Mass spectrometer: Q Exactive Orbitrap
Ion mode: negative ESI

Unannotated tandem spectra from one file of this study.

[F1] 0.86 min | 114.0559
strong (> 40 %) | 114.056
weak (≤ 10 %) | 66.035	71.014	86.025

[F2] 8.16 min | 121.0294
strong (> 40 %) | 121.029
weak (≤ 10 %) | 92.121	93.034
